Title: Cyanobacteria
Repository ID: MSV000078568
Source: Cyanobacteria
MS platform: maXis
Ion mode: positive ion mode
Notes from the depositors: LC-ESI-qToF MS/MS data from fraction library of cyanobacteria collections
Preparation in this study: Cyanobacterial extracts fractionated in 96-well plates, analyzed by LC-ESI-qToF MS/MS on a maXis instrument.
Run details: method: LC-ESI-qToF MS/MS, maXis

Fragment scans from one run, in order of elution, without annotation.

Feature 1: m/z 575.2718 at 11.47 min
201.1080 13
216.9209 13
226.9525 19
248.1302 12
302.1287 12
305.9771 12
328.8784 15
407.1739 12
441.2988 17
447.1761 12
492.5354 11
535.4332 69
536.4404 42
537.4293 19
572.4152 47
573.3371 25
573.4047 100
573.5363 16

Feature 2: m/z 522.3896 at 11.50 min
108.0799 23
239.0943 24
268.3008 38
270.2855 28
270.3149 100
271.3181 35
284.0425 24
312.3225 50
320.8643 31
340.3557 25
388.8599 31
427.1992 26
437.5027 22
455.3159 26
464.5197 22
519.5667 32
520.3265 33
520.5743 30

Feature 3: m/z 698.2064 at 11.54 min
158.9653 15
226.9517 100
227.9553 14
311.2951 22
312.2924 11
337.1508 11
404.2358 13
430.9118 61
501.3279 66
502.3301 45
565.5234 12
566.4920 16
629.5895 11
651.5259 14
654.9014 17
695.4326 24
696.4379 27
696.6427 18

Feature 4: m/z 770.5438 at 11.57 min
158.9691 11
169.0809 14
226.9520 100
227.9564 18
261.1786 13
362.9264 30
388.2874 13
430.9169 24
465.2796 11
494.5695 16
498.8998 31
530.5591 11
565.4819 11
566.8893 23
634.8810 24
702.8666 13
749.4861 12
768.6662 13

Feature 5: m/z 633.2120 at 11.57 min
158.9644 31
226.9532 86
227.9565 13
294.9410 18
362.9272 47
430.9122 47
498.9016 13
523.3265 24
524.3204 12
565.4778 100
565.5461 16
566.4849 57
566.8942 13
569.3181 14
598.8898 13
631.1188 26
631.4573 17
631.6173 13

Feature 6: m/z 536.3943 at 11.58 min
111.0842 57
226.9516 98
256.2714 54
257.0749 59
265.9641 100
271.3186 55
284.2948 95
284.3216 55
309.2421 65
324.3398 55
421.7960 52
437.2082 57
469.3223 91
520.5859 81
533.4568 96
533.5741 82
534.3774 96
534.5750 53

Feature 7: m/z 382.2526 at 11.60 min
107.9811 49
158.9658 100
159.1621 55
172.1721 48
184.1694 51
184.8885 60
191.1841 56
226.9493 38
235.0139 56
243.9452 60
298.1645 55
316.1069 48
324.3297 92
350.0407 63
380.4032 56

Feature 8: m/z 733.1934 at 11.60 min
158.9632 73
213.1249 25
226.9531 100
235.0963 30
251.0932 34
256.0903 25
267.1272 26
268.9388 29
279.0858 52
304.9761 25
430.9154 48
466.3199 25
561.3354 29
622.3635 29
673.4622 29
674.4658 32
729.4691 29
731.5173 28

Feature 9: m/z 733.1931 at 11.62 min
226.9503 100
233.0863 40
235.0917 43
262.0800 48
279.0824 75
280.0926 59
362.9297 68
430.9188 65
454.3086 47
561.3327 84
562.3375 42
565.4661 39
618.3989 36
622.3625 53
673.4641 48
674.4648 37
729.4764 39
730.5081 84

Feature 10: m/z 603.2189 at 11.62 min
127.0401 28
129.9861 40
226.9468 35
227.9738 33
236.1407 28
265.9683 62
291.1913 44
292.1874 29
294.9474 30
314.2727 37
333.9456 35
349.1955 32
362.9282 38
401.9363 32
540.9142 34
565.4820 100
601.3322 36
601.4995 41

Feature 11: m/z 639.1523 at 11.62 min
122.0963 38
129.9935 57
176.0688 34
226.9554 55
283.2614 36
331.1885 41
345.2313 47
362.9245 36
367.3009 34
421.1506 45
436.1063 37
469.3323 34
523.3343 38
569.3204 38
570.3179 35
635.4435 80
636.4470 100
637.4930 49

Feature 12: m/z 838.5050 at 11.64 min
155.0288 10
158.9648 14
226.9519 100
227.9527 9
297.1956 10
360.9211 9
430.9102 25
498.8972 26
514.9299 9
565.4741 11
566.8893 18
634.8697 23
702.8649 32
770.8453 11
771.4875 16
772.4832 16
774.4726 9
835.5511 11

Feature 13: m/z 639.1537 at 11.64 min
175.9529 33
197.9792 32
209.1167 34
214.1193 32
226.9478 32
233.0741 33
251.0984 34
283.2601 57
309.2373 61
321.2077 35
401.9385 39
413.3253 34
430.9019 74
569.3187 100
570.3264 50
635.4406 90
635.5521 32
637.3915 34

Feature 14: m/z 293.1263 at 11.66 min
90.9766 5
140.1135 6
142.1211 6
149.0260 6
158.9640 100
160.1342 44
161.1363 6
226.8784 4
226.9518 46
231.1761 5
233.1168 4
251.1553 5
273.2212 19
274.2152 5
291.1487 10
291.1808 8
291.1895 14
291.2276 5

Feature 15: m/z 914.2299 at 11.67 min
158.9644 15
226.9532 30
265.9693 10
270.9775 16
317.1901 10
362.9317 11
375.2578 10
462.8362 9
494.5662 100
495.5654 34
496.5728 10
498.9051 13
522.5713 10
660.8190 10
670.9562 9
856.5986 14
858.3297 9
889.9310 11

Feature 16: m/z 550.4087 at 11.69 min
106.9534 56
173.0764 54
226.9412 55
254.2935 62
282.3451 55
298.3487 100
465.2322 70
481.2608 87
482.2608 92
492.5483 56
494.5649 63
547.3320 83
547.4303 69
548.3820 100
548.4355 73
548.4725 77
548.5760 79
548.6075 58

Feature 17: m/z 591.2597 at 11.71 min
133.0928 37
164.1588 40
173.0788 38
209.0329 36
226.1441 40
235.1382 40
275.2011 47
287.2514 53
309.2375 100
315.1864 39
357.1608 43
525.2889 67
525.5095 41
526.4832 38
589.3130 39
589.3843 58
589.3942 70
589.5160 55

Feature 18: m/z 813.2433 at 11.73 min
150.1392 8
154.0687 10
194.0948 8
226.9491 22
265.9610 17
318.8754 8
371.2010 8
383.1746 9
430.9143 9
534.2629 27
535.2688 100
536.2761 28
537.2747 9
537.9108 16
745.4178 8
755.5370 9
810.5671 9
811.5453 9

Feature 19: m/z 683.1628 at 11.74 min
165.0117 71
205.0801 100
226.9536 99
233.9466 49
245.1142 55
246.1270 51
249.2159 53
257.1065 58
285.1401 84
311.2923 50
359.2213 52
412.9203 50
414.6813 50
475.9643 53
613.3293 87
620.8965 57
680.5545 67
681.3687 76

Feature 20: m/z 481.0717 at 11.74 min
123.1163 17
147.1162 13
158.9634 16
203.8206 14
226.9459 18
228.2350 17
232.1269 14
236.0975 18
256.2584 28
323.3832 15
413.2722 20
441.2993 100
442.2973 32
460.3086 14
464.5157 14
478.7775 15
479.3233 17
479.5380 21

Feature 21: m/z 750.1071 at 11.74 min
107.0110 5
158.9651 8
226.9469 8
362.9197 8
521.2211 5
654.3317 5
683.4362 9
693.3587 8
694.3528 5
695.3466 5
709.3782 100
710.3815 64
711.3785 61
712.3804 23
746.8437 20
747.5856 8
747.8451 17
748.5363 6

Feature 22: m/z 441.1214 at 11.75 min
197.9792 21
264.9195 25
268.2924 22
286.1703 23
315.1532 23
347.1641 21
371.1643 44
371.2321 22
372.1530 22
403.3141 23
438.2404 62
438.4636 74
438.5024 100
438.8035 21
439.2402 34
439.3471 30
439.4693 52
439.5029 28

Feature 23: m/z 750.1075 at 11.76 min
122.0987 4
158.9645 6
226.9519 6
245.1144 4
309.1918 4
467.3812 4
521.2218 4
653.3174 5
693.3481 8
694.3492 5
709.3808 100
710.3835 49
711.3799 59
712.3789 18
746.8553 11
747.5028 5
747.5552 5
747.8508 7

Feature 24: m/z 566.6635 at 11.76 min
90.9777 12
93.0815 18
158.9642 82
191.1012 13
226.9518 100
227.9535 21
285.3158 17
292.9669 13
294.9344 21
296.9521 13
325.0570 13
331.1780 13
343.2558 15
361.0535 13
362.9267 94
430.9151 66
564.6084 13
564.6515 16

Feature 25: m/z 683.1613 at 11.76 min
124.1211 31
164.9812 33
178.1000 33
183.1092 35
204.1108 41
226.9520 100
244.1526 38
245.1162 31
302.9874 32
343.1341 32
378.9038 31
381.8983 33
431.9223 38
526.0353 36
611.9443 36
642.5878 32
681.4204 57
681.5046 50

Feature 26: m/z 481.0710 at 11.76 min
166.0899 22
197.9680 22
209.1168 23
232.9891 22
243.1213 23
243.2268 21
255.3007 27
268.3055 21
318.9433 21
353.3019 28
378.3984 22
396.9825 22
413.1352 23
436.4928 23
441.2976 100
442.3026 55
478.3107 28
479.2436 23

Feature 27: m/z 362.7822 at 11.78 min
55.8987 5
149.0222 7
158.9642 47
159.9662 5
165.1320 8
176.1004 5
226.9515 100
228.9543 5
230.0004 5
263.1248 5
295.2193 5
295.9754 5
305.1632 10
326.7131 8
361.1450 17
361.1777 7
361.2191 6
361.2690 6

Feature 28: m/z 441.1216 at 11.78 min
155.0684 49
195.1055 39
243.1150 41
273.1122 50
300.1706 47
369.1911 42
374.9569 37
375.1997 38
381.1946 51
397.1966 37
403.3680 43
406.2184 45
438.2354 63
438.4116 38
438.4687 85
438.5068 100
439.3079 38
439.5050 67

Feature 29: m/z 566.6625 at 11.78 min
90.9790 11
158.9638 49
226.9531 100
282.3200 12
291.1880 18
295.9412 16
309.2389 16
344.2039 11
362.9269 71
362.9649 14
366.4126 11
430.9132 52
480.5214 13
520.5872 13
523.6416 12
563.4652 16
564.4687 15
564.5933 14

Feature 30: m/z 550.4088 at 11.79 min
121.0632 29
136.1084 29
166.0873 24
219.1691 32
235.2637 28
236.1314 27
243.1399 36
287.1473 28
293.2155 28
310.8878 26
313.1622 34
383.3113 30
426.1806 28
481.2650 100
482.2604 28
503.2527 42
548.3689 38
548.6400 28

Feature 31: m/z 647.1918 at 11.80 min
226.9503 19
233.1848 13
235.1295 48
236.1330 13
263.1631 100
264.1655 20
265.9662 13
319.2246 25
321.2392 24
405.1828 14
423.2031 15
430.9136 14
447.9025 18
535.3231 79
536.3242 36
537.3312 17
601.5122 30
644.4902 22

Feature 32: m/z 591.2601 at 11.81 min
226.9523 40
252.8782 43
268.2944 30
309.2390 32
315.1886 38
334.2846 36
363.1620 31
386.8526 30
458.9598 30
459.9456 30
467.3370 32
513.3809 32
517.3702 37
525.2801 100
585.9313 31
589.3397 40
589.3916 79
589.4278 43

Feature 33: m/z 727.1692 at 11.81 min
207.0951 15
226.9524 20
235.1305 100
236.1347 24
291.1913 36
292.1934 23
294.1320 19
391.2720 21
395.2870 56
396.3002 21
410.3119 34
425.3006 21
455.3102 23
477.3143 18
507.3026 15
685.4324 51
686.4318 24
725.5218 30

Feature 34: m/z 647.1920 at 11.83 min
222.1628 11
226.9523 25
235.1309 41
263.1643 100
264.1667 11
319.2261 18
320.2275 15
321.2401 32
322.2455 11
423.1956 13
475.4056 12
535.3254 55
536.3254 17
537.3380 11
591.3884 14
601.5158 12
643.4985 12
645.4931 16

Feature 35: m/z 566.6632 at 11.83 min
129.9886 14
158.9651 16
159.9666 8
169.1253 9
189.0547 8
226.9532 100
227.9611 15
254.2815 11
294.9453 12
362.9276 51
430.9127 40
467.2058 8
500.3053 8
510.5537 12
520.5767 8
547.3168 12
563.3696 8
564.6304 13

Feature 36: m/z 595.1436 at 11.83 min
158.9614 50
172.1513 35
226.9512 100
315.1809 31
388.8740 35
421.8542 35
467.5371 37
525.2882 78
526.2936 51
535.4443 31
575.5605 31
591.4989 51
592.3648 49
592.4952 53
593.3162 34
593.3571 59
593.4575 50
593.4999 85

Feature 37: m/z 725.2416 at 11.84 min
169.1201 16
200.1135 18
226.9541 27
235.1315 100
292.2016 18
320.2212 21
367.2596 20
395.2923 47
396.3015 29
409.3022 17
410.3077 32
411.3139 22
424.2938 17
425.3005 25
685.4303 66
686.4456 27
722.5177 18
723.4891 21

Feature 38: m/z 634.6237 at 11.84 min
158.9659 32
193.1235 15
214.1547 12
226.9527 93
305.2508 11
315.0393 12
362.9309 72
430.9154 100
431.9174 14
450.2000 12
480.4048 11
498.9032 38
499.4110 10
565.3506 12
569.3202 30
593.4365 13
631.3210 11
631.3861 10

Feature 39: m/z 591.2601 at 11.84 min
131.0692 28
133.0888 26
226.9538 33
230.9285 32
309.1330 28
309.2369 43
313.0644 29
315.1918 34
318.8885 33
420.8941 28
430.2504 27
455.3155 28
495.3145 31
525.2849 83
526.2968 40
587.5497 27
589.4008 51
589.4373 100

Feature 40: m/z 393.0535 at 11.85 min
149.0323 23
158.9673 88
223.0135 21
223.0700 25
226.9571 36
227.0917 28
389.1790 25
391.1858 100
391.2665 25

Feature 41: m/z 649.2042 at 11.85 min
121.0630 6
158.9651 5
235.1310 17
243.9365 6
263.1630 36
264.1667 7
291.1140 5
319.2240 12
321.2455 6
423.1971 6
447.9082 6
535.3259 12
536.3251 8
537.3335 5
645.5124 7
646.5278 5
647.4507 100
647.5137 12

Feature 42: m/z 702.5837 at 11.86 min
123.0903 10
147.1191 14
158.9667 17
160.0749 9
226.9519 100
289.1003 13
345.1687 21
362.9252 25
401.2296 11
430.9148 78
431.9132 11
498.9050 17
500.8976 8
566.8939 11
571.3239 9
633.5433 11
634.9116 13
699.3851 9

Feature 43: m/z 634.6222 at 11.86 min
158.9645 31
226.9526 100
309.2450 10
311.2930 19
345.2764 8
362.9265 57
365.0738 8
430.9136 73
449.1577 13
498.9092 20
566.9019 9
567.3683 8
569.3191 14
569.3705 10
587.3994 8
617.4202 8
631.5051 12
631.9464 8

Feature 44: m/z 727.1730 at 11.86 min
158.9636 32
227.9563 31
235.1292 76
291.1979 43
294.1300 28
311.1693 28
312.9588 28
321.1371 27
391.2848 34
395.2894 40
430.9136 32
438.2419 31
477.3207 43
685.4346 100
686.4404 36
687.4661 40
725.4414 52
725.5331 61

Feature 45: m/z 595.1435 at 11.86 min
170.1881 22
194.1315 27
227.9532 24
283.3265 25
287.1244 27
316.1988 22
320.8684 23
340.2251 22
362.9203 33
423.1591 22
510.5600 37
523.4471 23
525.2912 100
539.5923 34
553.1802 24
591.4965 40
592.4958 43
593.4972 79

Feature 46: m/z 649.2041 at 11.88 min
213.0778 17
214.0824 9
235.1324 45
243.9431 10
263.1621 100
264.1671 15
305.1694 9
319.1672 10
319.2204 18
321.2374 10
379.9174 10
437.3414 10
535.3235 16
537.3348 11
589.4438 15
645.5064 16
647.4481 88
647.5204 27

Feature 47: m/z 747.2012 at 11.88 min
251.0933 6
693.3464 3
709.3798 100
710.3821 34
711.3785 26

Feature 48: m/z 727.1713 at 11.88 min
147.1200 35
158.9610 53
200.9473 33
226.9477 66
235.1290 47
309.2023 34
349.1916 32
398.2921 39
430.9101 45
521.8716 33
579.3420 33
591.3646 38
641.4658 40
658.3631 56
685.4392 100
686.4323 52
723.4849 32
725.3723 33

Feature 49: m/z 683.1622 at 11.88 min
107.9684 46
118.9697 45
122.0962 46
221.1476 51
225.0504 53
226.9517 88
286.2039 58
315.2789 48
359.0279 57
373.2018 50
431.0867 61
452.0884 51
546.7756 64
614.3370 46
617.5078 100
631.4346 46
681.4183 96
681.5772 52

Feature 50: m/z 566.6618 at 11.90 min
111.1221 13
158.9648 42
217.2027 11
226.9515 100
282.3156 15
292.9705 13
294.9409 34
353.2348 11
362.9268 62
363.9316 14
430.9142 61
431.9564 14
435.2550 12
548.5739 16
563.3715 11
564.3469 16
564.6103 16
564.6459 11

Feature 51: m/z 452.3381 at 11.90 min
149.0248 58
151.0945 45
198.9916 54
216.9232 45
315.1661 62
354.3091 66
385.1295 51
385.1657 55
390.2982 58
404.3643 55
409.3097 55
413.1840 46
413.2796 94
449.1945 51
449.2914 100

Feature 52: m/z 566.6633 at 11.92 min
146.1234 9
158.9637 27
168.8298 10
226.9521 96
227.9529 14
294.9374 36
316.1626 9
362.9253 100
430.9147 79
431.9166 12
458.9503 12
498.9042 21
499.9253 10
522.5717 13
563.4492 13
564.3666 13
564.4406 11
564.5988 19

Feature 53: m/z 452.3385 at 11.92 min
139.0823 79
214.2559 62
221.1148 81
242.2850 73
256.2979 60
315.1548 62
325.0602 59
347.3120 56
365.1752 75
381.3022 60
413.2774 100
414.2640 59
449.2238 59
449.2805 87

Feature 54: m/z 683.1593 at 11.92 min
107.9683 36
131.1622 36
147.1210 38
150.1264 50
158.9659 47
197.9734 34
221.0813 63
222.1102 36
226.9503 100
285.0062 47
301.1389 47
380.9107 34
429.0879 62
613.3431 54
614.3450 49
623.5474 37
681.4018 53
681.5411 36

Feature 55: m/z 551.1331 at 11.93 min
122.0939 26
155.0633 26
161.0021 30
248.1300 25
263.2020 24
269.3069 24
298.3453 24
350.9264 24
464.5209 35
481.2590 100
490.1839 29
507.3032 32
532.5372 23
543.9029 27
548.4003 24
549.3239 31
549.3654 23
549.4484 36

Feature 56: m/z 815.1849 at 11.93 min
226.9503 49
253.9792 12
270.9745 17
305.1837 14
323.1291 13
430.9133 14
487.1879 15
522.6019 14
534.2615 22
535.2676 97
536.2678 28
537.2745 15
679.9443 14
686.3423 13
721.7775 14
747.5045 15
748.4996 15
813.5669 100

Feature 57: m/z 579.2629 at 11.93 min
123.1495 19
158.9659 17
254.2863 39
257.2597 34
283.3336 20
308.9045 19
312.3254 25
436.4881 18
441.2660 17
441.2980 21
492.5510 43
536.5763 100
537.5792 19
576.3895 27
577.2308 18
577.3417 18
577.3956 36
577.4406 26

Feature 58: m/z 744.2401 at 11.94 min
200.9541 27
205.0849 40
226.9519 48
251.0914 91
252.0926 36
269.1003 68
306.1357 30
469.9262 31
537.9128 25
572.3859 26
575.3518 36
631.4009 25
635.3685 37
684.5192 37
685.5168 29
687.4734 44
709.3768 100
742.5237 48

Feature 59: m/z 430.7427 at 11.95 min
109.9273 9
131.8996 8
158.9641 22
161.0807 8
225.9798 7
226.9520 100
227.0651 10
227.9548 12
236.9976 10
252.8792 7
261.1238 7
265.9797 7
293.2121 8
294.9378 9
317.1296 9
362.9264 9
415.3466 8
428.2879 11

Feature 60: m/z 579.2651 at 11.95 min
107.9850 29
255.2802 44
263.1577 63
268.2997 42
282.3206 29
341.2271 43
366.4164 30
436.4927 30
463.2769 37
492.5392 37
493.5515 30
536.5756 100
537.5799 45
576.3749 78
576.4611 39
577.2986 32
577.3950 66
577.4765 34

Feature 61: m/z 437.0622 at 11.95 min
149.0222 34
162.9971 30
184.8909 37
185.8880 41
287.1473 33
299.1681 51
301.1299 33
301.2128 39
303.7984 38
351.0982 40
371.1604 70
374.2655 27
399.1861 43
406.2015 40
434.2922 100
435.2124 27
435.2877 42
435.3506 28

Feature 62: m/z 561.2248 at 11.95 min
107.9664 32
155.1799 36
158.9635 33
176.1083 34
207.1385 36
208.9584 39
217.0852 34
235.1263 34
282.2950 39
330.8473 37
356.9583 34
375.9633 34
439.7585 34
457.2805 59
529.3160 41
558.5491 86
559.3823 46
559.5622 100

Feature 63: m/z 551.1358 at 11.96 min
155.0684 34
199.0980 32
226.9495 37
259.0729 33
345.2459 32
393.3941 37
412.1284 32
464.5200 40
465.2370 55
469.1855 32
481.2672 100
482.2688 43
548.3674 40
548.4435 62
549.3284 50
549.3719 39
549.4500 70
549.5758 43

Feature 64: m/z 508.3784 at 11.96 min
58.9662 19
135.0078 16
171.0640 18
226.2552 17
230.9733 20
256.3096 20
277.1890 22
371.1689 28
437.2290 23
439.2453 29
441.2973 28
442.2980 26
505.2510 34
505.5441 100
506.2585 21
506.3235 20
506.5512 64
506.7988 20

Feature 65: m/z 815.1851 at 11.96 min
226.9534 39
243.9448 13
257.0971 13
266.9868 13
362.9314 16
430.9082 18
463.2469 13
486.4507 14
504.4479 13
522.6310 15
534.2584 43
535.2710 100
536.2755 30
537.2803 20
542.9118 18
730.3048 13
744.5372 15
813.5663 86

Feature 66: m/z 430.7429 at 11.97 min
133.0793 7
158.9629 28
174.2173 7
177.1134 7
226.9526 100
227.9556 8
244.9680 7
258.9066 9
261.1401 7
288.1566 6
294.9354 7
311.2953 7
344.1302 7
415.2524 11
416.2802 9
417.1454 6
428.2890 10
429.1667 7

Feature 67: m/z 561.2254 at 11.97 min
107.9685 27
135.0032 27
226.9499 33
265.9652 24
287.1373 27
287.2587 28
309.2426 44
455.3187 39
466.0699 26
495.3489 27
515.3128 25
549.4128 30
558.5565 82
558.9324 24
559.3110 40
559.3481 34
559.4698 42
559.5594 100

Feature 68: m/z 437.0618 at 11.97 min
148.9639 61
185.0209 55
197.9793 62
224.2153 57
227.1559 51
243.9444 69
252.8834 78
265.9636 63
269.0885 50
305.0938 63
310.8563 47
371.1605 49
377.2728 82
382.2602 80
435.2076 55
435.2722 49
435.3069 100

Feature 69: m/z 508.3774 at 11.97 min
90.9796 23
122.1116 19
226.9519 23
256.2619 24
256.2979 18
257.2537 19
284.3103 20
371.1645 19
438.2411 29
439.2414 23
441.2910 46
444.1349 22
493.4771 20
504.8416 19
505.3182 27
505.5441 65
506.3286 18
506.5503 100

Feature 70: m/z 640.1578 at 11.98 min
131.0052 65
165.0528 71
197.9765 76
212.0683 83
226.9536 90
228.9604 63
232.9769 65
236.0917 65
283.2653 76
302.9944 65
325.2688 64
426.1972 78
503.9120 67
569.3115 65
637.4142 81
637.5248 89
638.5374 86
638.6366 100

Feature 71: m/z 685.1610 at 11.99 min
158.9637 11
205.2295 7
214.1511 8
226.9499 29
231.0941 7
291.1844 8
294.9456 8
359.0310 9
362.9219 11
400.9930 9
429.0803 13
430.9184 13
552.4671 7
614.3534 9
618.4864 9
681.4420 10
683.4341 100
683.5368 9

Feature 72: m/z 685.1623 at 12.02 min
226.9494 13
270.9780 16
281.9067 9
382.1464 10
430.0934 14
447.8954 14
494.5691 14
497.2719 9
573.3590 10
609.4052 15
610.3916 9
664.4565 11
666.4566 9
681.4470 9
682.6045 12
683.3492 13
683.4312 100
683.6330 11

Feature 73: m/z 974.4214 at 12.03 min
226.9490 100
265.9636 14
294.9402 15
313.2349 13
315.1028 14
339.0096 11
362.9211 36
430.9169 11
441.2914 13
494.5794 15
505.5337 10
566.8925 39
634.8747 16
702.8616 40
724.4311 10
838.8607 22
913.6574 12
914.6726 11

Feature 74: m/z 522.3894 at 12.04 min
184.8852 25
269.3035 28
270.2763 22
270.3130 100
455.3136 17
456.3163 16
464.5164 44
465.5207 36
480.5038 17
492.5551 15
492.9503 17
520.5822 46
520.6667 19
